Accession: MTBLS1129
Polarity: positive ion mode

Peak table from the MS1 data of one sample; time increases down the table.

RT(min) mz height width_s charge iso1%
6.47 590.329 3.5e3 4 1 41
6.47 486.261 3.4e3 3 - -
6.47 231.135 3.1e3 4 - -
6.47 807.567 3.0e3 4 - -
6.47 491.809 2.9e3 3 2 53
6.47 644.266 2.8e3 3 - -
6.47 395.252 2.6e3 4 - -
6.48 438.781 1.7e4 2 - -
6.48 485.263 1.7e4 3 - -
6.48 629.313 1.3e4 3 1 28
6.48 420.286 9.7e3 3 - -
6.48 257.598 9.5e3 3 - -
6.48 417.235 9.2e3 4 1 21
6.48 539.240 8.7e3 4 1 27
6.48 289.658 7.1e3 5 2 37
6.48 439.793 7.0e3 2 - -
6.48 247.630 6.5e3 4 - -
6.48 476.747 4.6e3 3 - -
6.48 314.641 4.6e3 5 - -
6.48 510.288 3.2e3 2 - -
6.48 810.595 2.9e3 9 1 38
6.48 496.220 2.9e3 3 - -
6.48 240.143 2.7e3 2 - -
6.48 474.231 1.2e4 4 - -
6.48 257.601 1.0e4 4 - -
6.48 451.210 5.3e3 5 - -
6.48 395.258 2.9e3 4 - -
6.48 266.601 2.8e3 4 - -
6.48 415.190 2.8e3 3 - -
6.48 345.168 2.8e3 4 - -
6.49 506.274 8.3e3 4 1 40
6.49 566.312 3.1e3 4 - -
6.49 260.149 1.0e4 2 - -
6.49 781.561 2.6e3 3 - -
6.50 530.321 4.5e3 4 - -
6.51 198.939 1.5e4 1 - -
6.51 318.878 1.2e4 2 - -
6.51 101.949 1.1e4 2 - -
6.51 188.918 1.0e4 1 - -
6.51 231.909 1.0e4 1 - -
6.51 151.033 9.4e3 1 - -
6.51 319.195 7.8e3 1 - -
6.51 100.111 5.0e3 1 - -
6.51 77.037 3.7e3 1 - -
6.51 216.951 2.9e3 5 - -
6.52 494.317 6.9e3 16 - -
6.52 301.619 2.9e3 2 - -
6.52 363.320 5.9e3 4 - -
6.52 572.370 5.6e3 4 1 27
6.53 502.290 1.4e4 3 - -
6.53 300.992 8.6e3 5 1 18
6.53 709.497 3.8e3 8 - -
6.53 410.763 3.0e3 15 - -
6.53 560.415 3.0e3 13 - -
6.54 151.036 4.1e3 1 - -
6.54 538.342 4.0e3 29 - -
6.54 272.666 2.6e3 3 - -
6.55 406.273 1.3e4 4 1 18
6.55 301.142 6.6e3 5 - -
6.55 259.150 4.3e3 3 - -
6.55 342.336 1.4e4 3 1 24
6.55 399.177 9.4e3 4 - -
6.55 383.406 5.6e3 2 - -
6.56 371.103 4.0e3 4 - -
6.56 283.261 2.7e3 3 - -
6.56 239.966 6.1e3 29 - -
6.56 355.069 3.8e3 3 - -
6.56 165.046 3.3e3 41 - -
6.57 255.945 7.7e3 9 - -
6.57 453.374 6.3e3 3 - -
6.57 272.936 4.6e3 4 - -
6.58 510.357 1.0e4 4 1 27
6.58 326.377 5.3e3 3 1 29
6.58 400.302 3.8e3 2 - -
6.59 606.554 2.8e3 23 - -
6.60 218.148 2.9e3 6 - -
6.61 467.333 4.5e3 4 - -
6.61 261.127 3.8e3 6 - -
6.61 824.533 3.0e3 4 1 44
6.61 255.942 7.2e3 6 - -
6.61 310.308 3.1e3 5 - -
6.62 292.300 6.7e3 4 - -
6.62 243.644 6.2e3 5 - -
6.62 565.254 4.3e3 5 - -
6.62 441.207 4.2e3 5 - -
6.62 483.285 3.6e3 3 2 53
6.62 570.244 3.4e3 5 1 34
6.62 482.236 6.4e3 5 - -
6.62 270.609 5.4e3 4 - -
6.62 443.245 4.7e3 5 - -
6.62 280.136 4.4e3 3 - -
6.62 520.235 3.4e3 5 1 48
6.62 483.293 2.9e3 3 2 65
6.62 412.776 2.9e3 10 - -
6.63 443.251 4.6e3 3 - -
6.63 530.359 4.0e3 3 1 29
6.63 317.204 3.6e3 7 - -
6.64 780.523 6.8e3 3 - -
6.64 272.656 4.4e3 4 - -
6.64 317.211 3.2e3 3 - -
6.64 548.370 1.5e4 3 1 29
6.64 253.636 4.5e3 2 - -
6.64 293.662 3.6e3 3 - -
6.64 372.272 2.7e3 6 - -
6.65 384.310 3.2e3 6 - -
6.65 804.555 3.1e3 4 1 38
6.65 309.280 5.8e3 3 - -
6.65 490.288 3.9e3 3 - -
6.65 413.268 3.6e3 14 - -
6.65 266.935 2.6e3 8 - -
6.66 810.581 3.5e3 5 - -
6.66 297.240 3.0e3 6 - -
6.66 151.034 4.6e3 8 - -
6.67 736.481 7.6e3 4 1 41
6.67 274.656 9.0e3 4 2 28
6.67 400.299 3.3e3 4 - -
6.68 766.529 3.6e3 5 1 32
6.68 440.374 3.2e3 4 - -
6.68 594.311 2.6e3 3 - -
6.68 139.017 2.9e3 14 - -
6.69 692.458 7.7e3 4 1 35
6.69 272.936 4.7e3 7 - -
6.69 560.409 2.8e3 6 - -
6.69 238.943 2.7e3 11 - -
6.69 394.350 4.4e3 5 1 30
6.69 804.544 2.6e3 3 - -
6.70 261.130 3.7e3 9 - -
6.70 282.903 3.3e3 17 - -
6.70 389.221 3.0e3 4 - -
6.70 349.294 1.5e4 4 - -
6.70 722.505 5.2e3 4 1 37
6.70 343.222 4.7e3 3 - -
6.71 151.096 6.5e3 3 - -
6.72 228.233 8.8e3 4 - -
6.72 292.296 2.7e3 3 - -
6.72 251.636 1.5e4 3 2 23
6.72 678.477 6.6e3 5 - -
6.72 464.536 5.5e3 3 - -
6.72 383.203 5.2e3 14 - -
6.73 756.552 3.8e3 13 - -
6.73 400.305 3.6e3 4 - -
6.73 426.356 8.5e3 4 - -
6.73 648.432 6.5e3 4 - -
6.73 478.328 5.5e3 14 - -
6.73 245.635 3.2e3 4 2 46
6.74 231.904 3.5e3 7 - -
6.74 474.295 2.8e3 5 - -
6.74 634.450 9.5e3 5 1 33
6.74 261.127 4.2e3 3 - -
6.74 471.335 3.3e3 4 - -
6.75 450.295 5.2e3 5 - -
6.75 412.776 3.2e3 8 - -
6.75 256.954 2.7e3 16 - -
6.76 156.040 5.3e3 15 - -
6.76 317.211 2.9e3 12 - -
6.76 255.945 7.5e3 11 - -
6.76 413.272 3.9e3 3 - -
6.76 516.385 2.6e3 11 - -
6.77 590.426 9.7e3 5 1 33
6.77 604.404 5.7e3 4 1 41
6.77 272.933 4.1e3 8 - -
6.77 151.034 3.9e3 17 - -
6.78 494.320 8.6e3 10 1 25
6.78 406.264 5.2e3 51 - -
6.78 182.960 3.8e3 21 - -
6.78 266.935 2.6e3 5 - -
6.79 546.398 9.8e3 5 1 27
6.79 756.556 4.0e3 2 - -
6.79 317.204 2.9e3 4 - -
6.79 536.371 4.1e3 4 - -
6.79 669.424 3.7e3 4 - -
6.79 551.352 3.3e3 3 1 31
6.79 785.583 3.1e3 22 - -
6.79 236.999 2.9e3 4 - -
6.80 490.329 7.9e3 4 1 25
6.80 502.372 6.7e3 5 1 30
6.80 515.360 2.7e3 6 - -
6.80 560.382 5.5e3 3 - -
6.80 226.157 3.1e3 2 - -
6.80 273.917 2.6e3 12 - -
6.81 507.328 5.0e3 5 - -
6.81 472.397 4.4e3 2 - -
6.81 237.002 3.0e3 4 - -
6.81 586.219 2.9e3 3 1 41
6.81 173.133 2.7e3 4 - -
6.81 463.303 5.3e3 6 - -
6.81 265.253 4.6e3 3 - -
6.81 339.220 3.8e3 3 - -
6.81 380.246 3.5e3 3 1 25
6.81 458.346 3.3e3 6 - -
6.81 471.335 3.1e3 4 - -
6.81 606.547 2.6e3 4 - -
6.82 218.148 3.2e3 2 - -
6.82 411.262 2.8e3 19 - -
6.82 384.306 2.8e3 10 - -
6.83 360.360 9.2e3 4 1 29
6.83 375.249 6.5e3 8 1 22
6.83 504.345 3.3e3 5 - -
6.84 419.277 5.9e3 5 - -
6.84 807.577 3.6e3 2 - -
6.84 428.851 5.1e3 2 - -
6.84 516.355 4.1e3 3 - -
6.84 182.964 3.3e3 4 - -
6.85 474.297 6.2e3 4 - -
6.85 245.635 6.1e3 4 - -
6.85 391.282 4.9e3 4 1 35
6.85 722.514 3.8e3 5 1 49
6.85 429.860 3.5e3 2 - -
6.85 282.903 3.2e3 8 - -
6.85 447.216 3.2e3 5 - -
6.85 490.260 3.2e3 2 1 31
6.85 166.104 2.7e3 5 - -
6.85 313.273 2.6e3 10 - -
6.86 810.598 4.7e3 4 - -
6.87 238.943 2.8e3 9 - -
6.87 780.545 6.7e3 15 - -
6.87 117.958 3.7e3 111 - -
6.88 504.303 1.4e4 4 - -
6.88 260.641 1.2e4 3 - -
6.88 369.124 3.2e3 4 - -
6.88 606.555 3.1e3 23 - -
6.88 504.309 1.5e4 3 - -
6.88 115.963 8.6e3 152 - -
6.88 520.269 6.3e3 3 - -
6.88 354.283 3.6e3 22 - -
6.89 476.372 5.4e3 3 1 33
6.89 477.229 5.4e3 4 - -
6.89 339.221 4.1e3 2 - -
6.89 384.304 2.7e3 2 - -
6.90 546.353 1.7e4 3 1 26
6.90 810.589 4.5e3 14 - -
6.90 608.323 4.4e3 4 1 38
6.90 805.550 3.2e3 7 - -
6.91 104.106 1.6e4 4 - -
6.91 281.662 1.5e4 4 - -
6.91 339.289 3.9e3 6 - -
6.91 312.363 7.9e3 3 - -
6.91 807.569 4.3e3 17 - -
6.91 705.581 2.7e3 6 - -
6.92 125.084 7.0e3 35 - -
6.92 709.488 3.2e3 3 - -
6.92 516.385 3.1e3 3 - -
6.93 166.106 2.8e3 5 - -
6.94 400.379 5.9e3 3 - -
6.94 577.519 3.5e3 9 - -
6.94 272.933 3.2e3 4 - -
6.94 762.587 2.6e3 10 - -
6.94 450.291 5.1e3 4 - -
6.94 124.961 3.3e3 66 - -
6.94 232.927 3.1e3 7 - -
6.95 788.619 3.9e3 28 - -
6.95 412.778 3.9e3 17 - -
6.95 582.370 3.4e3 23 - -
6.95 398.762 4.6e3 64 - -
6.95 427.311 3.9e3 3 - -
6.95 231.907 3.0e3 6 - -
6.95 126.990 2.8e3 15 - -
6.95 805.545 2.7e3 2 - -
6.96 504.342 3.8e3 2 - -
6.96 471.336 3.4e3 3 - -
6.96 606.555 3.1e3 23 - -
6.96 732.552 2.9e3 6 - -
6.96 225.911 1.1e4 62 - -
6.96 371.264 8.4e3 28 1 30
6.96 197.916 3.5e3 52 - -
6.96 297.238 3.1e3 5 - -
6.96 438.299 2.8e3 9 - -
6.96 515.352 2.6e3 3 - -
6.97 478.327 1.1e4 6 1 24
6.97 309.203 6.8e3 3 - -
6.97 229.139 5.1e3 40 - -
6.97 480.403 8.4e3 4 1 31
6.97 399.769 7.3e3 66 2 44
6.97 605.549 6.6e3 37 - -
6.97 343.285 4.4e3 15 - -
6.97 471.329 2.9e3 3 - -
6.98 472.358 4.0e3 13 - -
6.98 138.979 2.7e3 16 - -
6.98 354.288 3.6e3 3 - -
6.98 437.197 3.5e3 3 - -
6.99 428.336 4.4e3 9 - -
6.99 508.335 2.8e3 2 - -
6.99 234.040 5.2e3 7 - -
6.99 166.106 3.0e3 7 - -
7.00 285.241 7.6e3 4 - -
7.00 644.495 3.3e3 4 - -
7.00 441.187 8.9e3 2 1 24
7.00 425.426 5.0e3 3 - -
7.01 101.950 1.1e4 2 1 11
7.01 280.097 8.0e3 2 - -
7.01 231.908 7.4e3 2 - -
7.01 319.196 6.0e3 2 - -
7.01 77.038 5.4e3 2 - -
7.01 100.111 5.4e3 2 - -
7.01 136.085 3.4e3 10 - -
7.02 566.278 1.4e4 4 1 33
7.02 448.290 1.1e4 3 - -
7.02 583.266 6.0e3 4 1 27
7.02 494.311 5.0e3 3 - -
7.02 403.231 4.6e3 4 1 26
7.02 411.768 4.4e3 32 - -
7.02 752.520 3.7e3 10 1 43
7.02 811.598 3.5e3 10 - -
7.02 579.267 2.6e3 4 - -
7.02 269.643 1.7e4 4 2 26
7.02 538.244 1.7e4 4 1 28
7.02 781.553 8.7e3 6 - -
7.02 261.650 7.6e3 3 2 28
7.02 588.256 6.0e3 4 - -
7.02 778.533 4.7e3 4 1 46
7.02 302.616 4.7e3 4 - -
7.02 343.293 4.4e3 3 - -
7.02 889.527 4.3e3 5 - -
7.02 279.612 4.1e3 4 - -
7.02 669.412 3.7e3 5 - -
7.02 329.160 3.5e3 4 - -
7.02 512.282 3.4e3 3 - -
7.02 605.250 3.3e3 4 - -
7.02 727.562 3.0e3 3 - -
7.02 495.238 2.9e3 4 - -
7.02 459.224 2.8e3 6 - -
7.03 461.263 1.7e4 4 1 27
7.03 310.310 1.5e4 4 1 22
7.03 518.254 1.2e4 4 - -
7.03 273.163 8.7e3 4 - -
7.03 963.640 6.1e3 3 - -
7.03 504.537 5.7e3 3 - -
7.03 290.138 5.2e3 4 - -
7.03 520.771 4.6e3 3 - -
7.03 422.275 4.3e3 43 - -
7.03 271.980 4.1e3 3 - -
7.03 600.468 3.9e3 5 - -
7.03 493.811 3.9e3 3 - -
7.03 985.613 3.5e3 3 1 57
7.03 483.945 3.2e3 2 - -
7.03 529.257 3.1e3 2 2 57
7.03 464.536 3.0e3 3 - -
7.03 500.244 7.2e3 5 - -
7.03 485.331 6.7e3 3 - -
7.03 620.194 3.2e3 4 1 39
7.03 459.218 3.1e3 3 - -
7.03 762.602 3.1e3 5 - -
7.04 273.670 5.1e3 5 - -
7.04 867.539 3.8e3 6 - -
7.04 940.534 2.6e3 4 - -
7.04 514.330 6.2e3 3 2 68
7.04 370.366 4.4e3 3 - -
7.04 556.445 4.4e3 4 1 33
7.04 491.795 3.1e3 4 - -
7.05 631.329 1.7e4 3 1 26
7.05 282.673 1.1e4 4 2 36
7.05 646.278 1.0e4 4 - -
7.05 647.291 5.5e3 4 - -
7.05 143.959 5.2e3 2 - -
7.05 541.294 4.4e3 3 2 54
7.05 531.304 3.7e3 3 2 54
7.05 471.330 3.1e3 12 - -
7.05 506.361 1.7e4 3 1 27
7.05 543.344 1.6e4 3 2 53
7.05 184.073 7.6e3 4 - -
7.05 442.388 7.3e3 3 1 24
7.05 526.023 5.8e3 2 - -
7.05 530.377 5.4e3 4 - -
7.05 315.649 4.2e3 4 1 31
7.05 311.162 3.7e3 4 - -
7.05 757.554 3.0e3 21 - -
7.06 625.310 8.8e3 3 - -
7.06 614.335 5.2e3 3 1 34
7.06 294.188 4.9e3 4 2 45
7.06 332.626 4.8e3 2 2 36
7.06 626.303 4.7e3 4 - -
7.06 785.590 4.2e3 3 - -
7.06 303.192 3.6e3 4 2 52
7.06 535.357 3.0e3 2 2 87
7.06 592.348 5.4e3 5 - -
7.06 291.680 3.3e3 4 - -
7.06 630.302 3.0e3 4 - -
7.06 554.333 2.8e3 3 2 70
7.06 552.331 2.6e3 3 - -
7.07 323.638 8.9e3 4 2 40
7.07 512.419 4.9e3 4 1 34
7.07 735.414 4.1e3 3 1 54
7.07 376.316 3.2e3 4 - -
7.08 473.351 3.4e3 3 - -
7.08 166.101 3.0e3 2 - -
7.08 516.388 2.6e3 3 - -
7.09 468.389 5.1e3 3 1 28
7.09 473.344 3.6e3 2 - -
7.09 695.410 2.8e3 3 - -
7.09 445.339 2.7e3 4 - -
7.09 383.280 3.1e3 6 - -
7.10 629.548 3.3e3 31 - -
7.10 429.325 4.9e3 5 1 25
7.11 450.292 5.2e3 10 - -
7.11 724.533 4.5e3 3 - -
7.11 239.966 3.0e3 6 - -
7.11 438.303 2.7e3 6 - -
7.12 184.001 4.7e3 5 - -
7.12 280.263 3.7e3 3 - -
7.13 530.320 8.2e3 3 - -
